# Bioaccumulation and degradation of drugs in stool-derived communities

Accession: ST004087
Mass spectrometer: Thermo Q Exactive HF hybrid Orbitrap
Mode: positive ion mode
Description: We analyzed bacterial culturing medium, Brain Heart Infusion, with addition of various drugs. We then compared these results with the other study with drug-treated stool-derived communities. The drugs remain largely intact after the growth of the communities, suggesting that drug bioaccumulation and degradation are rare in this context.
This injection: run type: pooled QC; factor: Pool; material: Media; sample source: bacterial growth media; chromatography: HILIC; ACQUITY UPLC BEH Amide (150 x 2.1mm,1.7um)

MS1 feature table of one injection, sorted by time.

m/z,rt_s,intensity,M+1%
522.2911,25,6.6e5,-
512.3070,25,6.1e5,-
388.1966,25,6.1e5,-
149.0962,25,5.9e5,-
266.1600,26,4.7e6,-
139.0755,26,4.6e6,-
352.1969,26,4.4e6,-
155.1068,26,4.4e6,-
121.1014,26,4.3e6,-
227.1279,26,4.2e6,14
302.2480,26,4.0e6,-
111.0205,26,3.7e6,-
193.1701,26,3.7e6,-
218.1388,26,3.3e6,-
241.1436,26,3.3e6,-
338.1512,26,3.2e6,-
201.1123,26,3.2e6,-
215.1279,26,3.1e6,-
131.0704,26,3.1e6,-
394.2442,26,3.0e6,-
276.1807,26,2.9e6,-
181.9884,26,2.8e6,-
110.5221,26,2.8e6,-
224.0118,26,2.7e6,-
289.1647,26,2.6e6,-
125.0599,26,2.6e6,-
280.1755,26,2.6e6,-
320.1706,26,2.5e6,-
181.1336,26,2.4e6,-
364.1969,26,2.3e6,-
165.0912,26,2.3e6,-
283.1543,26,2.2e6,-
257.1385,26,2.1e6,-
315.1806,26,2.1e6,-
285.1699,26,2.0e6,-
350.1813,26,1.9e6,-
138.0915,26,1.8e6,-
95.0608,26,1.7e6,-
287.1490,26,1.6e6,-
112.0182,26,1.6e6,-
129.0912,26,1.6e6,-
264.1808,26,1.5e6,-
329.1963,26,1.5e6,-
368.1273,26,1.3e6,-
93.0703,26,1.2e6,-
102.0917,26,1.2e6,-
169.9774,26,1.2e6,-
122.0717,26,1.2e6,-
143.0704,26,1.2e6,-
187.0966,26,1.2e6,-
345.1912,26,1.2e6,-
151.1119,26,1.2e6,-
366.2488,26,1.1e6,-
259.1543,26,1.1e6,-
331.1755,26,1.1e6,-
291.1801,26,9.9e5,-
181.0861,26,9.9e5,-
301.2014,26,8.8e5,-
357.1910,26,8.5e5,-
251.1854,26,8.3e5,-
288.1444,26,8.3e5,-
83.0496,26,8.2e5,-
196.1334,26,8.2e5,-
195.1494,26,7.9e5,-
303.1802,26,7.3e5,-
275.1491,26,5.9e5,-
167.1180,26,4.7e6,-
265.0974,26,4.2e6,18
200.9959,26,4.1e6,-
350.2177,26,3.5e6,25
392.1763,26,3.4e6,26
180.1020,26,3.4e6,-
340.1970,26,3.4e6,-
382.2440,26,3.3e6,25
227.1755,26,2.9e6,-
410.2391,26,2.8e6,-
326.9202,26,2.6e6,-
398.2391,26,2.6e6,36
213.1598,26,2.4e6,-
116.1437,26,2.2e6,-
338.2179,26,2.0e6,-
393.1222,26,2.0e6,-
359.8189,26,1.9e6,-
241.1912,26,1.9e6,-
366.2125,26,1.8e6,-
193.1337,26,1.7e6,-
354.1115,26,1.7e6,-
430.2005,26,1.6e6,-
433.8192,26,1.6e6,-
179.1180,26,1.6e6,-
223.9885,26,1.5e6,-
515.2442,26,1.5e6,-
285.8937,26,1.4e6,-
111.0443,26,1.3e6,-
170.1177,26,1.3e6,-
354.2129,26,1.1e6,-
182.1177,26,1.1e6,-
339.0834,26,1.1e6,-
178.0863,26,1.1e6,-
207.1130,26,1.0e6,-
